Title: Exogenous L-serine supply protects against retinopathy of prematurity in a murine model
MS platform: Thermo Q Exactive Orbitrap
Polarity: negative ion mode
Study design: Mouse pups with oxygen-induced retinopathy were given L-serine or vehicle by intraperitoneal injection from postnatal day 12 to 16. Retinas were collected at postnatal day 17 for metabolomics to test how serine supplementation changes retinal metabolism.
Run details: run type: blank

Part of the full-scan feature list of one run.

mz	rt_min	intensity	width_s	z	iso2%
197.9925	16.38	2.4e4	151	-	-
334.9374	16.38	1.7e4	113	-	-
175.0613	16.38	1.2e4	8	-	-
262.9063	16.38	1.1e4	109	-	-
221.0295	16.41	2.9e4	153	-	-
188.9643	16.41	2.0e4	160	-	-
168.9793	16.41	1.6e4	139	-	-
268.9070	16.41	1.4e4	45	-	-
312.8977	16.41	1.2e4	131	-	-
358.8792	16.41	6.5e3	34	-	-
234.9312	16.43	2.6e4	138	-	-
167.9819	16.43	2.1e4	164	-	-
311.9005	16.43	1.8e4	125	-	-
168.9473	16.43	1.8e4	156	-	-
210.9125	16.43	1.7e4	164	-	-
184.9930	16.43	1.3e4	128	-	-
114.9004	16.45	9.8e3	37	-	-
144.9741	16.45	5.3e3	32	-	-
332.8830	16.50	8.1e3	33	-	-
208.9333	16.52	2.1e4	190	-	-
205.0708	16.52	5.7e3	14	-	-
156.9433	16.54	2.2e4	10	-	-
206.8361	16.54	6.8e3	10	-	-
563.1105	16.54	6.3e3	8	-	-
406.9012	16.57	1.1e4	5	-	-
176.9342	16.57	1.1e4	8	-	-
414.8744	16.57	8.8e3	8	-	-
88.4869	16.57	7.6e3	27	-	-
345.1292	16.57	5.4e3	14	-	-
139.0057	16.59	2.9e4	39	-	-
378.8427	16.59	2.6e4	30	-	-
254.9124	16.59	2.3e4	5	-	-
88.9868	16.59	2.0e4	30	-	-
380.8313	16.59	1.9e4	20	-	-
176.9424	16.59	1.8e4	7	-	-
147.0284	16.59	1.1e4	206	-	-
402.8132	16.59	9.8e3	34	-	-
338.8941	16.59	8.1e3	35	-	-
213.0109	16.59	7.8e3	20	-	-
282.2510	16.59	7.8e3	8	-	-
134.0394	16.59	7.6e3	28	-	-
129.0179	16.59	6.6e3	48	-	-
314.1668	16.59	6.4e3	37	-	-
297.7671	16.59	6.3e3	18	-	-
196.9088	16.59	6.0e3	11	-	-
98.9546	16.61	2.7e4	20	-	-
400.8241	16.61	1.3e4	27	-	-
112.9359	16.61	1.3e4	23	-	-
274.8712	16.61	1.2e4	16	-	-
436.8920	16.61	1.0e4	13	-	-
394.8163	16.61	1.0e4	20	-	-
100.6786	16.61	9.2e3	11	-	-
322.8470	16.61	8.8e3	34	-	-
87.0075	16.61	8.5e3	32	-	-
353.9462	16.61	8.4e3	27	-	-
196.9032	16.61	8.3e3	24	-	-
400.8059	16.61	8.3e3	22	-	-
69.9154	16.61	8.1e3	8	-	-
157.3098	16.61	7.7e3	11	-	-
115.5749	16.61	7.1e3	22	-	-
226.5261	16.61	5.5e3	9	-	-
100.0391	16.61	5.2e3	82	-	-
544.7356	16.63	3.0e4	13	-	-
358.8497	16.63	2.4e4	17	-	-
419.8454	16.63	1.8e4	9	-	-
434.8374	16.63	1.8e4	26	-	-
396.8341	16.63	1.7e4	15	-	-
236.9016	16.63	1.7e4	22	-	-
265.1469	16.63	1.7e4	46	-	-
342.8644	16.63	1.7e4	15	-	-
299.1477	16.63	1.6e4	24	-	-
84.6944	16.63	1.6e4	16	-	-
279.8506	16.63	1.5e4	16	-	-
300.8542	16.63	1.3e4	9	-	-
88.4874	16.63	1.3e4	12	-	-
249.8753	16.63	1.2e4	13	-	-
294.9925	16.63	1.2e4	8	-	-
410.7867	16.63	1.2e4	16	-	-
134.0404	16.63	1.2e4	13	-	-
224.8766	16.63	1.1e4	23	-	-
550.7997	16.63	1.1e4	16	-	-
221.9023	16.63	1.1e4	28	-	-
220.8798	16.63	1.0e4	7	-	-
175.9356	16.63	1.0e4	15	-	-
474.8114	16.63	1.0e4	9	-	-
185.9084	16.63	1.0e4	19	-	-
309.1520	16.63	9.4e3	26	-	-
279.6623	16.63	9.0e3	9	-	-
429.7641	16.63	8.9e3	19	-	-
220.1778	16.63	8.6e3	11	-	-
560.7104	16.63	8.0e3	12	-	-
187.2131	16.63	7.4e3	20	-	-
93.0082	16.63	7.3e3	44	-	-
136.9900	16.63	7.1e3	46	-	-
175.9315	16.63	6.3e3	8	-	-
629.2424	16.63	6.0e3	11	-	-
74.9900	16.63	5.7e3	24	-	-
287.8330	16.66	2.3e4	15	-	-
299.8569	16.66	1.9e4	9	-	-
99.9245	16.66	1.9e4	115	-	-
